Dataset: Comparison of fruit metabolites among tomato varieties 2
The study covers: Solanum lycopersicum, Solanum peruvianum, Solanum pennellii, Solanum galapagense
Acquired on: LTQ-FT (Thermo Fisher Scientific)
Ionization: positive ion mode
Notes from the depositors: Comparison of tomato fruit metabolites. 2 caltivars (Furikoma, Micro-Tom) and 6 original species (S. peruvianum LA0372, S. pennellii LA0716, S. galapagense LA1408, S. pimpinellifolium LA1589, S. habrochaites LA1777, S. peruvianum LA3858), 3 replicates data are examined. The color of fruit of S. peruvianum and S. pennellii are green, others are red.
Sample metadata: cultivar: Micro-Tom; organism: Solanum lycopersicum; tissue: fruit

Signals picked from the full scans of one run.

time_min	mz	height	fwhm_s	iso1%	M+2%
8.32	423.006	5.4e3	34	-	-
8.32	239.212	4.3e3	10	-	-
8.35	234.061	5.5e4	8	-	-
8.35	309.998	1.1e4	39	-	-
8.38	540.946	1.7e4	39	-	-
8.41	438.980	2.8e4	48	-	-
8.41	266.232	1.5e4	26	-	-
8.41	279.159	7.4e3	17	-	-
8.41	604.955	7.3e3	19	-	-
8.41	172.170	4.0e3	10	-	-
8.43	340.124	1.1e4	32	-	-
8.43	207.159	9.5e3	17	-	-
8.43	810.875	6.8e3	32	-	-
8.43	424.020	5.7e3	13	-	-
8.46	286.103	1.7e4	14	-	-
8.46	159.113	1.4e4	24	-	-
8.46	906.407	8.1e3	25	-	-
8.46	619.044	6.3e3	52	-	-
8.46	1101.730	5.7e3	17	-	-
8.49	379.038	4.7e4	48	-	-
8.49	308.091	3.0e4	27	-	-
8.49	376.042	2.5e4	88	-	-
8.49	198.185	1.2e4	17	-	-
8.55	308.021	1.1e4	38	-	-
8.58	378.040	2.2e4	7	-	-
8.58	235.064	6.6e3	9	-	-
8.58	191.085	6.0e3	10	-	-
8.60	210.061	4.4e4	21	-	-
8.60	308.001	1.2e4	9	-	-
8.60	1119.725	8.4e3	16	-	-
8.63	230.991	5.5e4	7	-	-
8.63	195.088	1.4e4	31	-	-
8.63	551.853	7.4e3	19	-	-
8.66	286.103	1.8e4	32	-	-
8.66	609.240	4.9e3	17	-	-
8.69	907.933	6.0e3	10	-	-
8.72	423.017	3.1e4	17	-	-
8.72	207.159	1.5e4	17	-	-
8.72	198.185	1.3e4	9	-	-
8.72	625.275	7.2e3	85	-	-
8.72	215.016	5.7e3	26	-	-
8.75	234.061	4.2e4	19	-	-
8.78	232.988	5.2e3	9	-	-
8.81	377.041	5.3e4	90	-	-
8.81	309.998	1.3e4	46	-	-
8.81	385.061	1.1e4	10	-	-
8.81	391.284	9.2e3	26	-	-
8.81	517.070	9.1e3	25	-	-
8.81	427.029	5.3e3	21	-	-
8.84	294.264	2.5e4	87	-	-
8.84	438.974	5.1e3	21	-	-
8.86	540.946	1.6e4	21	-	-
8.86	281.008	7.9e3	43	-	-
8.86	177.039	6.9e3	26	-	-
8.89	308.091	5.3e4	26	-	-
8.89	150.058	1.6e4	24	-	-
8.89	342.085	1.3e4	36	-	-
8.89	500.118	8.1e3	41	-	-
8.89	191.085	7.2e3	19	-	-
8.92	379.038	5.2e4	17	-	-
8.92	198.185	1.5e4	63	-	-
8.92	1495.757	8.2e3	14	-	-
8.92	1102.664	5.4e3	37	-	-
8.92	810.448	4.6e3	28	115	-
8.95	230.990	4.6e4	12	-	-
8.95	171.076	3.7e4	9	-	-
8.95	325.043	1.5e4	30	-	-
8.95	907.431	1.4e4	95	-	-
8.95	218.066	1.0e4	54	-	-
8.98	249.206	4.2e4	31	-	-
8.98	234.061	3.3e4	12	-	-
8.98	236.184	3.1e4	37	-	-
8.98	308.000	1.2e4	51	-	-
8.98	407.043	6.7e3	26	-	-
9.01	210.061	3.7e4	26	-	-
9.01	1101.662	1.1e4	13	-	-
9.04	234.061	2.5e4	11	-	-
9.04	268.104	1.9e4	38	-	-
9.04	812.419	8.2e3	30	-	-
9.04	239.212	7.7e3	18	-	-
9.04	163.060	7.0e3	18	-	-
9.04	610.302	5.2e3	9	-	-
9.07	322.072	6.8e3	14	-	-
9.10	541.281	8.6e3	38	-	-
9.13	249.206	4.2e4	51	-	-
9.13	143.118	9.7e3	30	-	-
9.13	551.853	7.2e3	14	-	-
9.13	906.909	6.7e3	30	-	-
9.13	287.222	6.7e3	21	-	-
9.13	322.035	4.2e3	7	-	-
9.16	379.040	3.6e4	11	15	-
9.16	259.090	1.0e4	32	-	-
9.16	810.334	3.4e3	23	-	-
9.19	810.397	2.7e4	73	-	-
9.19	266.233	1.9e4	77	-	-
9.19	218.066	8.8e3	7	-	-
9.19	171.078	6.7e3	19	-	-
9.19	322.072	6.0e3	21	-	-
9.22	391.284	1.2e4	79	-	-
9.22	252.217	1.0e4	52	-	-
9.22	907.931	4.9e3	21	-	-
9.24	609.270	7.1e4	86	-	-
9.24	339.103	1.0e4	25	-	-
9.24	568.023	9.0e3	17	-	-
9.27	376.042	2.4e4	9	-	-
9.27	609.298	1.3e4	102	-	-
9.27	143.118	5.6e3	14	-	-
9.30	610.294	1.1e4	144	-	-
9.30	310.113	7.2e3	25	-	-
9.30	1102.665	6.4e3	32	-	-
9.33	810.874	1.1e4	30	-	-
9.33	819.415	7.0e3	14	-	-
9.33	249.208	5.3e3	18	-	-
9.36	607.264	4.2e3	16	-	-
9.36	609.241	3.2e3	12	-	-
9.42	207.159	1.1e4	32	-	-
9.45	322.077	5.2e4	20	-	-
9.45	325.113	7.5e3	44	-	-
9.45	738.322	5.8e3	9	-	-
9.45	294.266	3.3e3	13	-	-
9.51	224.186	6.5e3	38	-	-
9.51	171.077	6.3e3	14	-	-
9.51	609.310	5.0e3	16	-	-
9.54	284.099	1.6e4	44	-	-
9.57	236.184	2.8e4	18	-	-
9.57	230.990	1.8e4	20	-	-
9.57	308.000	1.4e4	14	-	-
9.57	195.088	1.4e4	57	-	-
9.57	409.019	1.0e4	20	-	-
9.57	377.045	4.5e3	30	-	-
9.60	541.280	7.8e3	18	-	-
9.60	204.087	7.1e3	9	-	-
9.60	281.008	6.7e3	29	-	-
9.63	210.061	1.4e4	15	-	-
9.63	551.351	1.0e4	19	-	-
9.63	810.446	5.0e3	26	-	-
9.63	287.162	4.8e3	24	-	-
9.66	609.290	2.8e4	150	-	-
9.66	1118.721	1.4e4	59	-	-
9.66	235.168	2.9e3	15	-	-
9.69	609.270	6.9e4	25	-	-
9.69	423.017	7.2e3	9	-	-
9.69	143.118	6.5e3	22	-	-
9.69	168.065	6.2e3	36	-	-
9.75	810.398	3.3e4	10	-	-
9.75	236.184	2.9e4	8	-	-
9.75	818.411	1.4e4	82	-	-
9.75	810.376	1.2e4	76	-	-
9.75	163.060	6.2e3	33	-	-
9.75	811.436	5.4e3	40	-	-
9.78	610.273	2.7e4	163	-	-
9.80	811.918	3.1e4	104	-	-
9.80	376.042	2.2e4	17	-	-
9.80	195.088	1.2e4	7	-	-
9.83	541.281	8.0e3	12	-	-
9.83	235.183	4.0e3	15	-	-
9.86	268.104	9.6e3	24	-	-
9.89	378.039	2.1e4	7	-	-
9.89	266.232	1.7e4	17	-	-
9.89	204.087	6.6e3	39	-	-
9.89	279.159	4.7e3	20	-	-
9.92	244.091	1.8e4	8	-	-
9.92	195.088	1.4e4	15	-	-
9.92	551.853	7.8e3	38	-	-
9.92	811.380	6.5e3	22	-	-
9.92	609.240	4.4e3	10	-	-
9.94	244.093	7.8e4	10	-	-
9.94	143.118	9.4e3	7	-	-
9.94	281.008	6.7e3	15	-	-
9.97	818.913	1.4e4	78	-	-
9.97	469.353	1.2e4	35	-	-
9.97	207.159	1.2e4	15	-	-
10.00	150.058	3.4e4	6	-	-
10.00	810.432	1.6e4	48	-	-
10.00	812.419	8.5e3	17	-	-
10.03	1495.754	2.2e4	8	-	-
10.03	610.211	8.9e3	17	-	-
10.08	234.060	5.5e4	8	-	-
10.08	171.076	4.9e4	19	-	-
10.08	210.060	4.5e4	11	-	-
10.08	308.088	4.1e4	10	-	-
10.08	230.990	3.3e4	10	-	-
10.08	376.042	2.5e4	28	-	-
10.08	193.034	2.4e4	10	-	-
10.11	438.980	2.3e4	9	-	-
10.11	259.092	1.6e4	5	-	-
10.13	402.088	4.9e4	16	-	-
10.13	437.973	1.3e4	22	-	-
10.13	596.563	1.2e4	14	-	-
10.16	249.206	3.7e4	22	-	-
10.16	234.058	2.0e4	7	-	-
10.16	324.207	1.6e4	42	-	-
10.16	198.185	1.4e4	48	-	-
10.19	1153.168	6.6e4	9	69	-
10.19	577.088	4.1e4	13	-	-
10.19	1249.180	3.9e4	9	94	-
10.19	1345.194	1.6e4	7	-	-
10.19	321.093	1.5e4	14	-	-
10.19	788.089	7.5e3	9	-	-
10.22	769.115	7.1e4	13	20	-
10.22	596.061	2.8e4	14	-	-
10.22	193.035	1.6e4	11	-	-
10.22	385.059	1.3e4	14	-	-
10.22	786.142	1.2e4	13	-	-
10.26	230.991	4.8e4	11	-	-
10.26	171.076	4.7e4	24	-	-
10.26	500.048	3.1e4	14	-	-
10.26	374.107	2.3e4	9	-	-
10.26	692.075	1.5e4	14	-	-
10.26	238.092	1.3e4	16	-	-
10.26	1098.455	1.0e4	11	-	-
10.29	210.061	7.4e4	11	-	-
10.29	407.043	1.4e4	18	-	-
10.29	599.057	1.3e4	16	-	-
10.29	195.088	1.2e4	22	-	-
10.32	409.019	5.1e4	27	-	-
10.32	284.099	3.4e4	9	-	-
10.32	438.980	2.6e4	11	-	-
10.32	601.046	2.2e4	20	-	-
10.32	801.307	2.0e4	22	-	-
10.32	619.056	1.3e4	13	-	-
10.32	308.021	1.0e4	18	-	-
10.32	1101.659	8.6e3	20	-	-
10.32	143.118	7.7e3	24	-	-
10.35	249.206	3.6e4	20	18	-
10.35	906.428	2.8e4	17	102	-
10.35	259.092	1.3e4	15	-	-
10.35	207.159	1.2e4	100	-	-
10.35	1002.441	8.8e3	11	107	-
10.35	287.221	7.7e3	25	-	-
10.35	906.408	7.4e3	13	-	-
10.35	279.159	6.0e3	45	-	-
10.38	374.108	6.1e4	24	19	-
10.38	182.081	4.6e4	13	-	-
10.38	268.104	8.6e3	9	-	-
10.41	609.270	6.6e4	28	-	-
10.41	379.038	4.6e4	99	-	-
10.41	223.108	4.0e4	7	-	-
10.41	378.046	4.8e3	17	-	-
10.44	294.264	2.0e4	13	-	-
10.47	224.185	8.9e3	13	-	-
10.47	810.934	8.2e3	15	-	-
10.47	325.113	7.8e3	15	-	-
10.50	284.099	4.2e4	49	-	-
10.53	294.264	2.1e4	77	-	-
10.53	540.946	1.9e4	31	-	-
10.53	250.209	4.7e3	25	-	-
10.56	375.111	6.7e3	14	-	-
10.59	266.232	1.8e4	49	-	-
10.59	378.042	7.7e3	67	-	-
10.59	239.212	4.3e3	13	-	-
10.62	378.026	1.2e4	20	-	-
10.62	379.042	6.3e3	24	-	-
10.65	332.134	1.8e4	13	-	-
10.65	812.417	9.3e3	41	-	-
10.68	309.998	1.3e4	95	-	-
10.68	1101.660	1.0e4	25	-	-
10.71	818.911	1.7e4	41	-	-
10.71	143.118	8.1e3	45	-	-
10.71	142.098	6.9e3	18	-	-
10.74	249.206	3.3e4	36	-	-
10.74	198.185	1.4e4	20	-	-
10.74	308.000	1.1e4	14	-	-
10.77	322.077	1.3e4	21	-	-
10.77	204.087	7.3e3	33	-	-
10.77	810.947	4.9e3	12	-	-
10.83	183.084	1.4e4	25	-	-
10.83	376.045	7.1e3	7	-	-
10.86	311.126	9.2e3	11	-	-
10.86	310.113	5.9e3	16	-	-
10.89	813.217	3.3e4	9	38	-
10.89	811.917	2.9e4	110	-	-
10.89	440.166	1.7e4	12	-	-
10.89	381.035	1.7e4	134	-	-
10.89	172.080	1.6e4	12	-	-
10.89	738.321	1.5e4	14	-	-
10.89	259.087	1.0e4	7	-	-
10.89	252.217	9.7e3	31	-	-
10.89	1102.660	6.2e3	27	-	-
10.92	171.077	1.4e4	18	-	-
10.95	173.128	3.7e4	7	-	-
10.95	261.144	1.7e4	18	-	-
10.95	183.084	1.3e4	7	-	-
11.04	540.611	1.7e4	22	-	-
11.07	607.264	8.8e3	13	-	-
11.07	753.063	8.3e3	20	-	-
11.13	818.410	1.9e4	104	-	-
11.16	307.083	5.4e4	16	-	-
11.16	171.077	3.1e4	11	-	-
11.16	613.158	1.4e4	15	-	-
11.16	404.154	1.3e4	7	-	-
11.16	195.088	1.1e4	31	-	-
11.19	223.108	6.1e4	25	-	-
11.19	198.185	1.1e4	18	-	-
11.19	338.253	8.7e3	15	-	-
11.19	381.303	6.1e3	21	-	-
11.19	279.159	5.8e3	29	-	-
11.22	173.128	7.2e4	16	-	-
11.22	1139.647	7.3e3	36	-	-
11.25	344.090	8.4e3	7	-	-
11.28	284.099	4.2e4	13	-	-
11.28	540.945	1.8e4	32	-	-
11.28	378.025	8.5e3	39	-	-
11.31	324.129	1.1e4	27	-	-
11.31	308.091	7.3e3	16	-	-
11.34	173.128	7.0e4	23	9	-
11.37	755.061	6.2e3	14	-	-
11.40	284.099	3.6e4	7	-	-
11.40	359.749	8.7e3	19	-	-
11.40	234.061	7.6e3	24	-	-
11.43	810.932	1.1e4	32	-	-
11.43	539.616	9.9e3	19	-	-
11.46	143.118	7.7e3	23	-	-
11.49	364.058	7.7e3	10	-	-
11.49	1101.660	7.6e3	15	-	-
11.49	811.375	6.3e3	7	-	-
11.52	819.413	8.0e3	74	-	-
11.55	188.055	2.7e4	9	-	-
11.55	1118.719	9.8e3	55	88	-
11.58	249.206	3.1e4	53	-	-
11.58	540.611	2.3e4	39	100	-
11.61	182.081	3.3e4	9	-	-
11.61	378.038	2.3e4	93	-	-
11.61	205.082	8.1e3	10	-	-
11.63	188.055	3.4e4	10	-	-
11.63	286.101	3.2e4	12	-	-
11.63	369.129	2.0e4	12	-	-
11.69	198.185	1.5e4	33	-	-
11.72	432.124	4.7e4	7	-	-
11.72	609.310	5.0e3	26	-	-
11.75	379.039	4.4e4	12	-	-
11.78	132.102	3.3e4	7	-	-
11.78	469.353	1.9e4	78	-	-
11.78	610.210	1.1e4	57	-	-
11.81	378.027	9.4e3	11	-	-
11.84	380.300	5.7e4	16	-	-
11.84	173.130	1.1e4	14	-	-
11.84	376.029	1.1e4	18	-	-
11.87	173.127	7.4e4	9	-	-
11.87	173.129	6.5e4	12	-	-
11.87	810.875	1.3e4	105	99	-
11.87	612.207	1.1e4	51	-	-
11.90	338.253	2.8e4	14	-	-
11.93	609.257	1.6e4	12	-	-
12.04	182.080	4.6e4	10	-	-
12.10	188.055	5.3e4	10	-	-
12.13	319.150	6.9e4	7	-	-
12.13	268.097	2.2e4	7	-	-
12.16	339.155	7.2e4	7	-	-
12.18	610.209	2.1e4	19	-	-
12.21	132.102	7.2e4	7	-	-
12.21	810.374	1.7e4	72	-	-
12.21	376.030	1.6e4	15	-	-
12.24	425.212	6.5e4	7	-	-
12.24	380.300	5.9e4	14	-	-
12.27	338.253	2.8e4	20	-	-
12.27	609.257	2.0e4	9	-	-
12.35	818.411	1.8e4	24	-	-
12.35	810.934	1.1e4	58	-	-
12.38	249.206	2.7e4	29	-	-
12.41	285.102	7.0e4	8	-	-
12.41	382.029	1.1e4	37	-	-
12.41	380.036	7.5e3	12	-	-
12.44	143.118	9.8e3	14	-	-
12.44	811.378	4.1e3	10	-	-
12.46	567.181	4.6e4	7	-	-
12.46	266.232	1.5e4	8	-	-
12.49	249.206	2.7e4	10	-	-
12.49	294.264	2.2e4	47	-	-
12.49	381.035	1.4e4	13	-	-
12.49	207.159	9.9e3	19	-	-
12.49	324.207	9.0e3	13	-	-
12.52	377.041	4.6e4	22	-	-
12.55	551.854	6.8e3	16	-	-
12.58	253.128	4.7e4	7	-	-
12.58	810.397	3.6e4	66	-	-
12.58	268.061	1.1e4	41	-	-
12.58	612.208	7.6e3	12	-	-
12.64	249.206	3.5e4	17	-	-
12.64	383.145	2.8e4	7	-	-
12.64	381.035	1.4e4	12	-	-
12.67	810.432	1.4e4	111	-	-
12.67	198.185	1.2e4	26	-	-
12.67	607.265	5.5e3	17	-	-
12.70	278.095	3.7e4	14	-	-
12.70	277.088	1.8e4	7	-	-
12.70	408.186	1.6e4	9	-	-
12.70	1123.677	7.7e3	14	-	-
12.72	294.118	6.2e4	19	-	-
12.72	266.233	2.1e4	12	-	-
12.72	143.118	1.1e4	20	-	-
12.72	224.186	7.9e3	35	-	-
12.75	315.048	2.8e4	19	-	-
12.75	142.097	1.6e4	29	-	-
12.75	302.069	1.3e4	8	-	-
12.75	811.436	5.8e3	16	-	-
12.78	469.353	2.2e4	63	-	-
12.78	540.603	7.3e3	26	-	-
12.81	342.141	1.9e4	17	-	-
12.81	609.298	1.1e4	109	-	-
